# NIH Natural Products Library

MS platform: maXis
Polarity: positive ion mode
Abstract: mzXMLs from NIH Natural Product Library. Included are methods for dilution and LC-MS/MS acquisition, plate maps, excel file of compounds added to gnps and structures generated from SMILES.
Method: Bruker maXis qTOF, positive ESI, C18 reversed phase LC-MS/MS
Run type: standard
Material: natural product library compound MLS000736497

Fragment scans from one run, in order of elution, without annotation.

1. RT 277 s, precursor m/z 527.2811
| m/e | abundance |
| :--- | :--- |
| 147.0579 | 68 |
| 231.1014 | 63 |
| 241.1032 | 67 |
| 247.9305 | 100 |
| 257.1202 | 75 |
| 288.9343 | 70 |
| 331.9784 | 63 |
| 445.1099 | 70 |
| 445.1814 | 77 |
| 525.2892 | 65 |

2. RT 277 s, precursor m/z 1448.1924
| m/e | abundance |
| :--- | :--- |
| 266.1750 | 13 |
| 288.0689 | 14 |
| 303.8158 | 13 |
| 527.3339 | 100 |
| 528.2288 | 14 |
| 528.3406 | 26 |
| 529.3441 | 35 |
| 530.3506 | 19 |
| 685.8817 | 14 |
| 943.9839 | 19 |

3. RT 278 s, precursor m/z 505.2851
| m/e | abundance |
| :--- | :--- |
| 120.9686 | 56 |
| 121.0770 | 52 |
| 142.9531 | 55 |
| 156.9794 | 44 |
| 170.0597 | 100 |
| 288.1297 | 51 |
| 324.8771 | 46 |
| 350.9333 | 50 |
| 444.6817 | 76 |
| 468.3379 | 59 |

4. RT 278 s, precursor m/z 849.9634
| m/e | abundance |
| :--- | :--- |
| 124.9917 | 38 |
| 226.9573 | 42 |
| 247.9336 | 39 |
| 342.1405 | 41 |
| 463.1969 | 41 |
| 518.7670 | 41 |
| 545.3385 | 48 |
| 695.0799 | 43 |
| 808.0126 | 73 |
| 809.0137 | 100 |

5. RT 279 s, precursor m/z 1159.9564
| m/e | abundance |
| :--- | :--- |
| 239.0834 | 46 |
| 239.1141 | 38 |
| 347.2823 | 53 |
| 353.1550 | 65 |
| 432.8598 | 40 |
| 529.3491 | 100 |
| 530.3622 | 38 |
| 553.1646 | 45 |
| 1014.3348 | 53 |
| 1033.6429 | 41 |

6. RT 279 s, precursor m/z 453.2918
| m/e | abundance |
| :--- | :--- |
| 157.1023 | 77 |
| 159.1176 | 76 |
| 161.1294 | 83 |
| 169.1027 | 88 |
| 171.1165 | 99 |
| 187.1469 | 100 |
| 197.1283 | 84 |
| 212.1129 | 81 |
| 213.1300 | 95 |
| 215.1379 | 78 |

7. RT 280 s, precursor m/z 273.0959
| m/e | abundance |
| :--- | :--- |
| 109.0527 | 32 |
| 111.0572 | 26 |
| 121.9951 | 34 |
| 122.0565 | 35 |
| 124.0751 | 100 |
| 124.0922 | 27 |
| 135.0353 | 26 |
| 178.9179 | 23 |
| 223.9839 | 35 |
| 248.9372 | 20 |

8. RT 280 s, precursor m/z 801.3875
| m/e | abundance |
| :--- | :--- |
| 286.0121 | 4 |
| 295.1048 | 100 |
| 296.1039 | 6 |
| 297.1065 | 4 |
| 454.4072 | 4 |
| 472.3818 | 4 |
| 529.3500 | 53 |
| 530.3514 | 26 |
| 531.3590 | 7 |
| 609.3426 | 7 |

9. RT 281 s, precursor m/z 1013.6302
| m/e | abundance |
| :--- | :--- |
| 147.1156 | 31 |
| 229.1576 | 32 |
| 265.1772 | 20 |
| 417.3129 | 27 |
| 423.3234 | 29 |
| 435.3212 | 54 |
| 453.3344 | 100 |
| 454.3405 | 39 |
| 471.3430 | 43 |
| 489.3563 | 42 |

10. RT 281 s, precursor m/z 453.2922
| m/e | abundance |
| :--- | :--- |
| 105.0687 | 43 |
| 123.1168 | 45 |
| 133.0986 | 43 |
| 145.0998 | 100 |
| 171.1128 | 46 |
| 172.1160 | 40 |
| 198.1289 | 54 |
| 211.1478 | 45 |
| 215.1430 | 46 |
| 435.3259 | 51 |

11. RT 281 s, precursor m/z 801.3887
| m/e | abundance |
| :--- | :--- |
| 213.0646 | 10 |
| 215.0532 | 10 |
| 229.1510 | 15 |
| 247.1600 | 10 |
| 295.1045 | 100 |
| 296.1061 | 34 |
| 529.3464 | 78 |
| 530.3533 | 38 |
| 535.8343 | 10 |
| 591.3190 | 13 |

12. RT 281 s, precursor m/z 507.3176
| m/e | abundance |
| :--- | :--- |
| 105.0687 | 50 |
| 119.0835 | 48 |
| 157.1039 | 60 |
| 173.0943 | 57 |
| 173.1323 | 46 |
| 187.1471 | 61 |
| 189.1607 | 52 |
| 217.1564 | 63 |
| 423.3230 | 47 |
| 505.3362 | 100 |

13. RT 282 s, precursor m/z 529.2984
| m/e | abundance |
| :--- | :--- |
| 98.8679 | 77 |
| 109.0675 | 75 |
| 119.0871 | 100 |
| 122.9399 | 82 |
| 215.1526 | 70 |
| 231.1710 | 68 |
| 325.1606 | 72 |
| 427.7080 | 83 |
| 515.7435 | 80 |
| 527.3417 | 72 |

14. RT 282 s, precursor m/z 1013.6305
| m/e | abundance |
| :--- | :--- |
| 215.1467 | 57 |
| 247.1718 | 92 |
| 282.1916 | 57 |
| 377.2829 | 88 |
| 405.3012 | 58 |
| 424.3304 | 80 |
| 435.3269 | 71 |
| 490.3559 | 70 |
| 529.3474 | 100 |
| 530.3585 | 76 |

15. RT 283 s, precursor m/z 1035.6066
| m/e | abundance |
| :--- | :--- |
| 132.9874 | 34 |
| 250.1760 | 31 |
| 301.0919 | 29 |
| 418.0053 | 28 |
| 529.3463 | 100 |
| 530.3548 | 57 |
| 531.4627 | 28 |
| 532.3531 | 28 |
| 611.5540 | 32 |
| 630.8181 | 32 |

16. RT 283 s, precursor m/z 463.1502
| m/e | abundance |
| :--- | :--- |
| 161.0826 | 39 |
| 205.0942 | 100 |
| 206.0929 | 39 |
| 220.1613 | 39 |
| 288.1281 | 67 |
| 298.1707 | 46 |
| 333.1360 | 48 |
| 333.6629 | 42 |
| 422.2108 | 44 |
| 460.3061 | 45 |

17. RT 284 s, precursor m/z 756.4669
| m/e | abundance |
| :--- | :--- |
| 206.0672 | 11 |
| 224.1211 | 15 |
| 250.0061 | 11 |
| 250.1754 | 100 |
| 251.1855 | 23 |
| 304.9685 | 11 |
| 316.9594 | 13 |
| 357.1681 | 11 |
| 501.8418 | 12 |
| 529.3516 | 15 |

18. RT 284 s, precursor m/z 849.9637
| m/e | abundance |
| :--- | :--- |
| 164.9575 | 56 |
| 293.9590 | 53 |
| 350.9334 | 42 |
| 370.8667 | 38 |
| 541.9792 | 38 |
| 563.9493 | 44 |
| 625.4465 | 42 |
| 711.8329 | 47 |
| 808.0022 | 59 |
| 808.9958 | 100 |

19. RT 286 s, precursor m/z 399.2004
| m/e | abundance |
| :--- | :--- |
| 103.8524 | 36 |
| 125.9882 | 29 |
| 130.0638 | 27 |
| 158.0609 | 28 |
| 172.8845 | 30 |
| 175.0811 | 30 |
| 187.1009 | 41 |
| 200.1090 | 100 |
| 243.1136 | 67 |
| 244.1167 | 28 |

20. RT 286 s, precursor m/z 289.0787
| m/e | abundance |
| :--- | :--- |
| 107.0512 | 23 |
| 132.0595 | 19 |
| 161.0586 | 25 |
| 174.0745 | 20 |
| 175.0418 | 27 |
| 188.0850 | 27 |
| 189.0504 | 26 |
| 216.0798 | 21 |
| 217.0856 | 100 |
| 218.0891 | 42 |

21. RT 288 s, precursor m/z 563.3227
| m/e | abundance |
| :--- | :--- |
| 163.0943 | 88 |
| 164.0794 | 100 |
| 245.0809 | 76 |
| 257.0499 | 80 |
| 265.0949 | 85 |
| 339.2992 | 78 |
| 384.7060 | 83 |
| 444.8244 | 78 |
| 447.2789 | 81 |
| 535.6504 | 90 |

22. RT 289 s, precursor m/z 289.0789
| m/e | abundance |
| :--- | :--- |
| 134.0636 | 16 |
| 144.9803 | 17 |
| 148.0508 | 19 |
| 149.0169 | 15 |
| 161.0632 | 20 |
| 188.0847 | 24 |
| 189.1051 | 22 |
| 216.8431 | 17 |
| 217.0860 | 100 |
| 218.0891 | 15 |

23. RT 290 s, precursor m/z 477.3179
| m/e | abundance |
| :--- | :--- |
| 107.9729 | 13 |
| 133.0241 | 13 |
| 149.9902 | 15 |
| 199.1219 | 13 |
| 218.1903 | 13 |
| 247.1007 | 14 |
| 250.1770 | 100 |
| 251.1785 | 27 |
| 251.2158 | 15 |
| 359.0547 | 13 |

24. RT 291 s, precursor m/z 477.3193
| m/e | abundance |
| :--- | :--- |
| 95.0857 | 18 |
| 135.0539 | 19 |
| 151.0034 | 18 |
| 202.0503 | 17 |
| 246.1194 | 20 |
| 248.8243 | 14 |
| 250.1794 | 100 |
| 251.1776 | 26 |
| 353.1026 | 14 |
| 362.2217 | 14 |

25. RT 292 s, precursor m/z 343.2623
| m/e | abundance |
| :--- | :--- |
| 111.9904 | 14 |
| 145.0619 | 18 |
| 157.1042 | 19 |
| 166.1636 | 16 |
| 183.1821 | 14 |
| 227.9839 | 15 |
| 235.0725 | 16 |
| 240.2304 | 100 |
| 241.2397 | 35 |
| 243.0571 | 17 |

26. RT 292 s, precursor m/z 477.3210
| m/e | abundance |
| :--- | :--- |
| 135.0563 | 21 |
| 175.0791 | 29 |
| 203.0701 | 25 |
| 247.1228 | 24 |
| 250.1771 | 100 |
| 251.1800 | 46 |
| 251.2349 | 20 |
| 286.1537 | 23 |
| 323.1578 | 23 |
| 473.2954 | 24 |

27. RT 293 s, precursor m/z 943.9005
| m/e | abundance |
| :--- | :--- |
| 192.9615 | 98 |
| 278.1612 | 78 |
| 364.1182 | 78 |
| 478.1873 | 86 |
| 497.1187 | 100 |
| 672.3980 | 73 |
| 723.9958 | 80 |
| 865.3866 | 78 |
| 902.0220 | 88 |
| 910.4992 | 80 |

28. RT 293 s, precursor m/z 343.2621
| m/e | abundance |
| :--- | :--- |
| 95.0858 | 30 |
| 105.0341 | 36 |
| 149.0413 | 27 |
| 156.9870 | 29 |
| 205.0801 | 37 |
| 240.2307 | 100 |
| 266.1362 | 29 |
| 284.1561 | 29 |
| 318.8365 | 31 |
| 325.0782 | 36 |

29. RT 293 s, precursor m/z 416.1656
| m/e | abundance |
| :--- | :--- |
| 201.0903 | 18 |
| 202.0929 | 21 |
| 219.1005 | 100 |
| 220.1031 | 23 |
| 231.0999 | 83 |
| 259.0951 | 38 |
| 276.1218 | 92 |
| 277.1260 | 21 |
| 288.1277 | 20 |
| 370.2017 | 43 |

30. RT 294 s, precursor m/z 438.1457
| m/e | abundance |
| :--- | :--- |
| 140.1100 | 76 |
| 146.0896 | 87 |
| 175.1449 | 96 |
| 176.1102 | 71 |
| 198.8975 | 100 |
| 255.1107 | 67 |
| 328.1245 | 69 |
| 379.1680 | 87 |
| 382.2666 | 80 |
| 436.2827 | 71 |
